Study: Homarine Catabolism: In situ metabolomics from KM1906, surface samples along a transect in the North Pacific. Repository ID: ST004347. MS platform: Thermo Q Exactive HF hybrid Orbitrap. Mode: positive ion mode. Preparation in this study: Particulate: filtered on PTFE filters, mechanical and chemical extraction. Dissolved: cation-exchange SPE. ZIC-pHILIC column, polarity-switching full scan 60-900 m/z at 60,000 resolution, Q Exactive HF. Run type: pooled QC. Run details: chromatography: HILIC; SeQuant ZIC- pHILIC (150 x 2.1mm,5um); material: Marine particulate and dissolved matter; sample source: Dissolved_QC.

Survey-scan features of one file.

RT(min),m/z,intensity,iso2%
10.65,185.173,1.8e4,-
10.67,60.058,9.6e4,-
10.67,124.040,4.5e4,-
10.67,141.066,2.0e4,-
10.67,460.855,1.8e4,-
10.68,131.082,3.9e4,-
10.68,196.061,2.8e4,-
10.68,381.298,2.1e4,-
10.68,136.112,2.0e4,-
10.68,193.134,1.9e4,-
10.68,127.050,1.8e4,-
10.70,252.144,8.3e4,-
10.70,234.040,2.2e4,-
10.70,141.051,1.9e4,-
10.71,272.970,8.7e4,-
10.71,663.454,2.1e4,-
10.71,109.065,1.9e4,-
10.71,321.914,1.9e4,-
10.73,213.073,4.9e4,-
10.73,216.097,3.7e4,-
10.73,360.324,2.2e4,-
10.73,388.212,2.0e4,-
10.73,381.881,1.9e4,-
10.74,218.045,9.4e4,-
10.74,265.177,4.9e4,-
10.74,202.144,2.5e4,-
10.74,425.267,2.4e4,-
10.74,174.994,2.3e4,-
10.74,184.145,2.0e4,-
10.74,122.060,1.8e4,-
10.74,170.154,1.8e4,-
10.76,185.117,2.0e4,-
10.77,398.914,2.0e4,-
10.77,126.053,1.9e4,-
10.79,60.058,1.0e5,-
10.79,177.030,3.2e4,-
10.81,158.081,2.4e4,-
10.81,164.092,2.1e4,-
10.81,473.898,2.0e4,-
10.81,216.979,1.8e4,-
10.82,402.885,3.4e4,-
10.82,260.150,1.9e4,-
10.82,105.070,1.8e4,-
10.84,171.051,3.0e4,-
10.84,477.869,1.8e4,-
10.85,137.038,8.4e4,-
10.85,132.066,4.7e4,-
10.85,134.101,2.9e4,-
10.85,146.081,2.1e4,-
10.85,444.380,2.0e4,-
10.85,142.004,1.9e4,-
10.87,343.055,3.1e4,-
10.87,139.112,2.3e4,-
10.87,251.223,2.0e4,-
10.87,299.258,1.9e4,-
10.88,478.866,6.2e4,-
10.88,313.996,2.3e4,-
10.90,132.965,2.2e4,-
10.90,241.068,1.9e4,-
10.91,556.843,2.8e4,-
10.91,124.100,2.8e4,-
10.91,360.324,1.8e4,-
10.93,245.113,7.0e4,-
10.93,411.990,6.3e4,-
10.93,303.119,3.4e4,-
10.93,225.087,2.5e4,-
10.93,416.847,2.4e4,-
10.93,452.881,2.0e4,-
10.93,105.070,2.0e4,-
10.93,169.002,1.8e4,-
10.95,232.912,2.0e4,-
10.95,280.900,2.0e4,-
10.95,234.134,1.9e4,-
10.95,197.154,1.9e4,-
10.95,102.055,1.8e4,-
10.95,203.103,1.8e4,-
10.96,210.998,4.3e4,-
10.96,243.109,2.8e4,-
10.96,112.095,2.1e4,-
10.96,479.865,2.1e4,-
10.96,115.076,2.0e4,-
10.96,110.061,2.0e4,-
10.96,582.839,1.9e4,-
10.96,113.035,1.9e4,-
10.96,169.059,1.9e4,-
10.98,294.952,6.5e4,-
10.98,108.081,2.5e4,-
10.98,140.126,2.0e4,-
11.00,194.045,5.6e4,-
11.00,316.189,5.1e4,-
11.00,288.290,2.3e4,-
11.00,82.053,2.1e4,-
11.00,140.037,2.0e4,-
11.01,155.043,3.4e4,-
11.01,114.067,2.1e4,-
11.03,206.103,5.1e4,-
11.03,382.130,4.3e4,-
11.03,105.045,3.1e4,-
11.03,216.097,3.1e4,-
11.03,475.894,2.7e4,-
